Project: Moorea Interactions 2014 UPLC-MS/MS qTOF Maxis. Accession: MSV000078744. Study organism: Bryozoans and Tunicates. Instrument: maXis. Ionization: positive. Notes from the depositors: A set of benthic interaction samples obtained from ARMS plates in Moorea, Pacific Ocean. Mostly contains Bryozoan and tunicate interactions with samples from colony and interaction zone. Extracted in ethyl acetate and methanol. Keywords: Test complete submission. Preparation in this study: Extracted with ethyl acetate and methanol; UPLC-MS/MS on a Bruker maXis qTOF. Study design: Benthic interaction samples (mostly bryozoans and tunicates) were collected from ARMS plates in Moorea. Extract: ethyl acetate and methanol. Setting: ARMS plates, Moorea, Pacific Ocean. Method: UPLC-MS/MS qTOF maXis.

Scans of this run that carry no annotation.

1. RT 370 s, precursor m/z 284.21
pico 273.53 intens. 95
pico 236.53 intens. 92
pico 214.80 intens. 93
pico 189.74 intens. 95
pico 172.87 intens. 100
pico 146.30 intens. 97
pico 136.72 intens. 100
pico 135.31 intens. 92
pico 102.91 intens. 95
pico 89.51 intens. 88

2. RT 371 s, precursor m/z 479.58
pico 461.60 intens. 64
pico 348.31 intens. 55
pico 339.74 intens. 50
pico 338.74 intens. 97
pico 240.78 intens. 50
pico 218.83 intens. 57
pico 195.76 intens. 88
pico 183.78 intens. 100
pico 178.89 intens. 46
pico 103.94 intens. 77

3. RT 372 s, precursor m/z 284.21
pico 248.90 intens. 98
pico 240.31 intens. 93
pico 218.58 intens. 82
pico 208.31 intens. 80
pico 194.59 intens. 89
pico 184.75 intens. 100
pico 158.80 intens. 85
pico 112.81 intens. 95
pico 81.48 intens. 90
pico 55.10 intens. 84

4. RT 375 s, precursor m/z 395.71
pico 395.74 intens. 39
pico 395.71 intens. 100
pico 392.58 intens. 33
pico 342.55 intens. 37
pico 335.79 intens. 41
pico 258.70 intens. 33
pico 225.13 intens. 37
pico 202.68 intens. 33
pico 136.91 intens. 37
pico 124.81 intens. 37

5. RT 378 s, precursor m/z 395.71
pico 395.71 intens. 100
pico 375.33 intens. 17
pico 359.31 intens. 22
pico 351.54 intens. 16
pico 321.58 intens. 20
pico 313.19 intens. 15
pico 310.70 intens. 17
pico 298.41 intens. 19
pico 287.42 intens. 17
pico 129.31 intens. 19

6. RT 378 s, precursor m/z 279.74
pico 250.75 intens. 32
pico 223.77 intens. 100
pico 183.78 intens. 32
pico 138.30 intens. 34
pico 136.71 intens. 48
pico 129.32 intens. 43
pico 118.73 intens. 35
pico 112.81 intens. 40
pico 111.33 intens. 40
pico 103.94 intens. 66

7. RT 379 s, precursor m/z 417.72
pico 417.72 intens. 89
pico 399.73 intens. 34
pico 369.40 intens. 15
pico 355.78 intens. 80
pico 313.83 intens. 20
pico 312.83 intens. 27
pico 311.83 intens. 100
pico 289.67 intens. 15
pico 283.04 intens. 14
pico 275.26 intens. 17

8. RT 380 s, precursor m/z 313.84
pico 313.84 intens. 65
pico 257.87 intens. 100
pico 183.78 intens. 73
pico 162.69 intens. 65
pico 158.68 intens. 54
pico 147.80 intens. 48
pico 138.31 intens. 97
pico 136.72 intens. 66
pico 72.54 intens. 49
pico 45.22 intens. 52

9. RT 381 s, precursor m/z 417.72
pico 417.72 intens. 86
pico 417.60 intens. 7
pico 378.84 intens. 8
pico 356.78 intens. 28
pico 355.78 intens. 100
pico 311.82 intens. 22
pico 308.41 intens. 7
pico 158.06 intens. 8
pico 145.88 intens. 10
pico 131.89 intens. 15

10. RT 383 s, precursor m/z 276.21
pico 234.58 intens. 64
pico 192.65 intens. 37
pico 183.78 intens. 59
pico 166.27 intens. 52
pico 157.29 intens. 95
pico 148.29 intens. 43
pico 138.31 intens. 100
pico 129.31 intens. 50
pico 112.81 intens. 77
pico 103.94 intens. 57

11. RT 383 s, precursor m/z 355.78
pico 355.78 intens. 100
pico 338.80 intens. 25
pico 337.80 intens. 62
pico 311.83 intens. 17
pico 303.89 intens. 16
pico 181.83 intens. 26
pico 158.47 intens. 17
pico 129.32 intens. 16
pico 105.92 intens. 58
pico 103.94 intens. 16

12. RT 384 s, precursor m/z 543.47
pico 543.47 intens. 53
pico 485.49 intens. 53
pico 484.48 intens. 100
pico 473.99 intens. 46
pico 451.27 intens. 38
pico 367.60 intens. 36
pico 292.71 intens. 38
pico 274.67 intens. 38
pico 272.10 intens. 42
pico 66.90 intens. 36

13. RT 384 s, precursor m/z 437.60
pico 288.70 intens. 29
pico 283.84 intens. 59
pico 275.03 intens. 32
pico 265.86 intens. 100
pico 216.42 intens. 27
pico 193.64 intens. 33
pico 187.84 intens. 31
pico 162.08 intens. 27
pico 120.91 intens. 28
pico 103.94 intens. 27

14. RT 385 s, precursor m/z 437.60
pico 363.68 intens. 20
pico 352.33 intens. 23
pico 283.84 intens. 36
pico 266.86 intens. 25
pico 265.86 intens. 100
pico 265.37 intens. 19
pico 195.22 intens. 22
pico 190.17 intens. 19
pico 163.90 intens. 22
pico 157.29 intens. 37

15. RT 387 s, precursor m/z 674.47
pico 594.83 intens. 14
pico 521.68 intens. 21
pico 520.68 intens. 35
pico 519.68 intens. 100
pico 503.70 intens. 14
pico 501.70 intens. 40
pico 377.72 intens. 13
pico 286.53 intens. 14
pico 278.62 intens. 13
pico 263.84 intens. 16

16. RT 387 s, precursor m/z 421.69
pico 421.69 intens. 100
pico 418.60 intens. 17
pico 293.78 intens. 12
pico 283.17 intens. 12
pico 257.08 intens. 14
pico 253.32 intens. 13
pico 247.61 intens. 12
pico 221.21 intens. 13
pico 118.86 intens. 12
pico 106.92 intens. 12

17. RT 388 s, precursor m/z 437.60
pico 307.69 intens. 18
pico 283.84 intens. 22
pico 267.86 intens. 24
pico 265.86 intens. 100
pico 252.52 intens. 19
pico 245.26 intens. 19
pico 237.60 intens. 17
pico 177.49 intens. 20
pico 164.12 intens. 17
pico 122.85 intens. 21

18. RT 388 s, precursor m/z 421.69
pico 421.69 intens. 100
pico 362.40 intens. 8
pico 350.62 intens. 9
pico 280.47 intens. 8
pico 250.75 intens. 8
pico 205.42 intens. 8
pico 183.77 intens. 9
pico 157.33 intens. 9
pico 147.30 intens. 8
pico 108.93 intens. 14

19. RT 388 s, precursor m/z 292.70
pico 251.52 intens. 32
pico 250.70 intens. 34
pico 243.02 intens. 30
pico 228.62 intens. 34
pico 162.68 intens. 30
pico 154.71 intens. 37
pico 138.31 intens. 100
pico 136.72 intens. 96
pico 120.33 intens. 35
pico 112.81 intens. 30

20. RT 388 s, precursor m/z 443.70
pico 443.70 intens. 100
pico 382.76 intens. 45
pico 381.76 intens. 43
pico 364.56 intens. 46
pico 343.59 intens. 30
pico 338.80 intens. 35
pico 337.80 intens. 68
pico 269.24 intens. 30
pico 157.29 intens. 32
pico 67.34 intens. 30

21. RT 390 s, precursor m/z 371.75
pico 371.76 intens. 22
pico 325.81 intens. 20
pico 324.81 intens. 53
pico 323.81 intens. 100
pico 197.17 intens. 20
pico 194.57 intens. 20
pico 173.91 intens. 20
pico 138.31 intens. 22
pico 117.90 intens. 35
pico 101.89 intens. 20

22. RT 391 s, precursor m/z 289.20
pico 269.61 intens. 55
pico 257.65 intens. 56
pico 252.55 intens. 88
pico 230.77 intens. 56
pico 228.62 intens. 78
pico 183.78 intens. 73
pico 167.27 intens. 60
pico 165.77 intens. 56
pico 157.29 intens. 100
pico 138.31 intens. 59

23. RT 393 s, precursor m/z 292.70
pico 237.50 intens. 49
pico 154.69 intens. 47
pico 138.72 intens. 48
pico 136.71 intens. 65
pico 120.33 intens. 51
pico 111.34 intens. 55
pico 110.73 intens. 54
pico 103.94 intens. 100
pico 82.24 intens. 51
pico 68.09 intens. 60

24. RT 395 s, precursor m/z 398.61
pico 398.67 intens. 85
pico 353.35 intens. 50
pico 338.80 intens. 97
pico 337.85 intens. 49
pico 337.80 intens. 61
pico 300.11 intens. 49
pico 146.88 intens. 48
pico 136.71 intens. 100
pico 101.93 intens. 48
pico 87.77 intens. 50

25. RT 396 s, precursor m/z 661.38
pico 594.43 intens. 47
pico 522.68 intens. 44
pico 520.69 intens. 43
pico 477.67 intens. 49
pico 476.66 intens. 100
pico 471.93 intens. 45
pico 460.10 intens. 43
pico 368.47 intens. 43
pico 302.99 intens. 49
pico 263.85 intens. 44

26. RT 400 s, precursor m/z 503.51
pico 503.55 intens. 83
pico 501.59 intens. 34
pico 460.53 intens. 77
pico 431.59 intens. 34
pico 407.47 intens. 36
pico 364.72 intens. 100
pico 362.85 intens. 38
pico 226.61 intens. 37
pico 160.88 intens. 37
pico 131.89 intens. 35

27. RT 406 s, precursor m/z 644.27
pico 644.26 intens. 46
pico 640.39 intens. 39
pico 509.48 intens. 37
pico 501.69 intens. 28
pico 465.49 intens. 39
pico 464.54 intens. 28
pico 464.49 intens. 100
pico 304.51 intens. 27
pico 286.53 intens. 34
pico 220.59 intens. 27

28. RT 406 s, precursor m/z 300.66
pico 276.48 intens. 27
pico 260.44 intens. 30
pico 198.65 intens. 29
pico 192.65 intens. 35
pico 162.67 intens. 28
pico 138.31 intens. 100
pico 136.72 intens. 29
pico 129.32 intens. 40
pico 118.73 intens. 28
pico 112.81 intens. 48

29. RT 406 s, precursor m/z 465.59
pico 465.58 intens. 11
pico 463.57 intens. 27
pico 462.56 intens. 20
pico 391.66 intens. 18
pico 383.70 intens. 11
pico 312.83 intens. 12
pico 311.83 intens. 61
pico 293.85 intens. 100
pico 271.71 intens. 18
pico 60.73 intens. 11

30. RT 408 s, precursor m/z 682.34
pico 682.35 intens. 100
pico 614.43 intens. 22
pico 559.61 intens. 23
pico 543.62 intens. 34
pico 542.63 intens. 23
pico 541.63 intens. 41
pico 538.89 intens. 22
pico 534.71 intens. 23
pico 373.67 intens. 23
pico 193.74 intens. 26

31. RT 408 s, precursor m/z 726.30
pico 726.30 intens. 65
pico 585.85 intens. 35
pico 573.61 intens. 55
pico 560.66 intens. 33
pico 555.00 intens. 33
pico 466.59 intens. 35
pico 450.01 intens. 38
pico 374.58 intens. 35
pico 292.70 intens. 100
pico 146.75 intens. 33

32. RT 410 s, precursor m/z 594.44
pico 594.43 intens. 100
pico 592.40 intens. 10
pico 548.38 intens. 10
pico 495.28 intens. 10
pico 464.50 intens. 10
pico 415.61 intens. 10
pico 378.06 intens. 10
pico 164.83 intens. 10
pico 160.88 intens. 10
pico 55.58 intens. 10

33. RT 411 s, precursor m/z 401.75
pico 401.75 intens. 100
pico 383.77 intens. 9
pico 344.30 intens. 10
pico 340.82 intens. 26
pico 339.81 intens. 75
pico 310.81 intens. 14
pico 183.79 intens. 9
pico 168.99 intens. 9
pico 158.70 intens. 10
pico 108.82 intens. 9

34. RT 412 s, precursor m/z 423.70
pico 423.70 intens. 100
pico 285.16 intens. 28
pico 278.68 intens. 25
pico 263.84 intens. 24
pico 243.48 intens. 29
pico 232.77 intens. 23
pico 220.70 intens. 31
pico 165.81 intens. 29
pico 164.79 intens. 29
pico 146.88 intens. 24

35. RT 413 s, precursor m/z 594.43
pico 594.56 intens. 37
pico 594.43 intens. 100
pico 470.53 intens. 35
pico 435.16 intens. 38
pico 389.97 intens. 36
pico 332.27 intens. 40
pico 312.70 intens. 35
pico 296.20 intens. 38
pico 292.71 intens. 58
pico 166.90 intens. 38

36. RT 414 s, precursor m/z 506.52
pico 506.52 intens. 100
pico 399.04 intens. 9
pico 392.23 intens. 9
pico 337.77 intens. 12
pico 291.83 intens. 9
pico 268.47 intens. 9
pico 195.77 intens. 12
pico 180.73 intens. 8
pico 103.94 intens. 27
pico 98.96 intens. 8

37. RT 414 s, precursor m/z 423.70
pico 423.69 intens. 100
pico 309.38 intens. 64
pico 220.58 intens. 58
pico 191.77 intens. 52
pico 177.71 intens. 67
pico 154.70 intens. 49
pico 140.73 intens. 55
pico 138.73 intens. 52
pico 118.90 intens. 77
pico 116.91 intens. 49

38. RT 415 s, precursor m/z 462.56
pico 462.56 intens. 73
pico 391.67 intens. 7
pico 336.62 intens. 11
pico 317.67 intens. 8
pico 311.83 intens. 11
pico 293.85 intens. 100
pico 225.31 intens. 7
pico 195.82 intens. 7
pico 150.78 intens. 8
pico 128.39 intens. 7

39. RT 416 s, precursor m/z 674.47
pico 521.68 intens. 14
pico 520.68 intens. 16
pico 519.68 intens. 100
pico 503.69 intens. 9
pico 502.70 intens. 13
pico 501.69 intens. 34
pico 332.62 intens. 8
pico 263.85 intens. 16
pico 161.84 intens. 8
pico 66.46 intens. 8

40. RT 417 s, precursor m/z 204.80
pico 202.82 intens. 38
pico 192.65 intens. 44
pico 158.83 intens. 38
pico 156.82 intens. 52
pico 148.33 intens. 100
pico 140.83 intens. 41
pico 120.87 intens. 46
pico 117.34 intens. 43
pico 98.80 intens. 42
pico 91.90 intens. 35

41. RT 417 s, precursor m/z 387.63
pico 385.68 intens. 79
pico 384.68 intens. 100
pico 316.70 intens. 52
pico 290.70 intens. 57
pico 226.58 intens. 59
pico 184.84 intens. 53
pico 177.72 intens. 51
pico 172.67 intens. 60
pico 148.88 intens. 51
pico 104.90 intens. 60

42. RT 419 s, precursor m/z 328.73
pico 325.86 intens. 66
pico 309.69 intens. 54
pico 265.70 intens. 52
pico 231.06 intens. 57
pico 202.79 intens. 55
pico 172.26 intens. 54
pico 158.28 intens. 54
pico 157.29 intens. 54
pico 148.30 intens. 100
pico 140.31 intens. 54

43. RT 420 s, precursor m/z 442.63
pico 442.63 intens. 100
pico 419.21 intens. 23
pico 376.92 intens. 22
pico 358.66 intens. 22
pico 326.63 intens. 24
pico 323.72 intens. 28
pico 286.64 intens. 25
pico 283.85 intens. 25
pico 169.43 intens. 31
pico 130.79 intens. 26

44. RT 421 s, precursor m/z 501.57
pico 501.57 intens. 81
pico 423.94 intens. 17
pico 407.09 intens. 16
pico 255.84 intens. 18
pico 199.88 intens. 100
pico 199.25 intens. 16
pico 184.22 intens. 15
pico 176.71 intens. 15
pico 160.74 intens. 15
pico 129.07 intens. 15

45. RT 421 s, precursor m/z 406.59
pico 350.62 intens. 25
pico 293.70 intens. 66
pico 292.70 intens. 100
pico 263.84 intens. 30
pico 183.78 intens. 25
pico 182.75 intens. 32
pico 154.70 intens. 29
pico 136.71 intens. 26
pico 106.92 intens. 31
pico 98.89 intens. 32

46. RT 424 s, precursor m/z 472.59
pico 472.59 intens. 100
pico 468.56 intens. 28
pico 371.54 intens. 26
pico 328.81 intens. 26
pico 242.54 intens. 31
pico 206.73 intens. 26
pico 166.28 intens. 29
pico 162.85 intens. 28
pico 147.88 intens. 26
pico 58.28 intens. 28

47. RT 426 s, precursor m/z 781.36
pico 722.34 intens. 11
pico 466.25 intens. 15
pico 465.56 intens. 15
pico 330.49 intens. 13
pico 220.80 intens. 11
pico 184.78 intens. 13
pico 183.78 intens. 100
pico 167.81 intens. 10
pico 152.81 intens. 12
pico 98.93 intens. 15

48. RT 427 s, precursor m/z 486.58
pico 486.58 intens. 100
pico 444.55 intens. 39
pico 418.51 intens. 67
pico 391.66 intens. 37
pico 374.61 intens. 34
pico 370.58 intens. 35
pico 357.30 intens. 40
pico 311.05 intens. 36
pico 234.57 intens. 37
pico 221.67 intens. 33

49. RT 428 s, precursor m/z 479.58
pico 476.56 intens. 73
pico 450.50 intens. 42
pico 325.83 intens. 46
pico 307.84 intens. 100
pico 233.77 intens. 47
pico 230.57 intens. 43
pico 212.74 intens. 46
pico 185.14 intens. 44
pico 120.87 intens. 45
pico 103.93 intens. 46

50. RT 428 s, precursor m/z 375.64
pico 375.64 intens. 100
pico 373.72 intens. 27
pico 320.33 intens. 24
pico 286.52 intens. 26
pico 263.70 intens. 24
pico 253.75 intens. 26
pico 250.78 intens. 26
pico 157.29 intens. 24
pico 148.80 intens. 26
pico 111.99 intens. 32

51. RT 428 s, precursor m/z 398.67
pico 398.67 intens. 100
pico 307.74 intens. 19
pico 258.18 intens. 18
pico 198.58 intens. 24
pico 188.82 intens. 19
pico 183.81 intens. 21
pico 174.84 intens. 19
pico 158.87 intens. 21
pico 136.72 intens. 19
pico 46.16 intens. 19

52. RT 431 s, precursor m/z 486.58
pico 486.58 intens. 100
pico 486.54 intens. 39
pico 452.43 intens. 28
pico 366.73 intens. 29
pico 289.18 intens. 26
pico 251.75 intens. 25
pico 220.46 intens. 26
pico 196.70 intens. 29
pico 137.84 intens. 28
pico 107.11 intens. 32

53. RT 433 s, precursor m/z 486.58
pico 486.58 intens. 100
pico 358.68 intens. 32
pico 355.29 intens. 32
pico 354.33 intens. 36
pico 294.14 intens. 32
pico 281.62 intens. 39
pico 223.74 intens. 31
pico 216.57 intens. 32
pico 143.40 intens. 37
pico 56.88 intens. 32

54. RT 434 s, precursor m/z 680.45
pico 678.34 intens. 91
pico 596.43 intens. 43
pico 544.64 intens. 40
pico 543.63 intens. 52
pico 542.62 intens. 39
pico 541.63 intens. 100
pico 523.63 intens. 51
pico 521.68 intens. 72
pico 158.72 intens. 42
pico 108.93 intens. 38

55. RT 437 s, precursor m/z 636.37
pico 636.37 intens. 92
pico 634.41 intens. 45
pico 634.36 intens. 54
pico 585.84 intens. 45
pico 580.31 intens. 91
pico 524.35 intens. 66
pico 484.53 intens. 47
pico 482.51 intens. 100
pico 310.63 intens. 44
pico 163.84 intens. 46

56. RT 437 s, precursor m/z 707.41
pico 618.38 intens. 56
pico 555.62 intens. 43
pico 460.49 intens. 40
pico 379.67 intens. 45
pico 375.64 intens. 58
pico 298.37 intens. 39
pico 183.78 intens. 100
pico 117.88 intens. 49
pico 74.76 intens. 47
pico 46.76 intens. 43

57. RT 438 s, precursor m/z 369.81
pico 369.82 intens. 100
pico 263.85 intens. 33
pico 214.57 intens. 19
pico 195.67 intens. 18
pico 177.71 intens. 23
pico 155.93 intens. 20
pico 128.11 intens. 20
pico 124.80 intens. 19
pico 107.37 intens. 21
pico 85.64 intens. 18

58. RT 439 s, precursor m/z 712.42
pico 709.42 intens. 34
pico 708.41 intens. 49
pico 707.40 intens. 35
pico 620.49 intens. 31
pico 574.60 intens. 38
pico 573.60 intens. 71
pico 557.65 intens. 100
pico 288.46 intens. 33
pico 287.73 intens. 36
pico 183.79 intens. 32

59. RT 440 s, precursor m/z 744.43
pico 672.28 intens. 11
pico 556.46 intens. 16
pico 454.59 intens. 11
pico 434.66 intens. 10
pico 395.01 intens. 12
pico 384.67 intens. 10
pico 184.78 intens. 27
pico 183.78 intens. 100
pico 152.84 intens. 11
pico 115.53 intens. 10

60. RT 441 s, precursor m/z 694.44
pico 694.28 intens. 73
pico 639.45 intens. 97
pico 556.62 intens. 46
pico 555.62 intens. 100
pico 543.64 intens. 56
pico 542.65 intens. 59
pico 541.63 intens. 60
pico 537.63 intens. 55
pico 326.91 intens. 47
pico 278.67 intens. 50
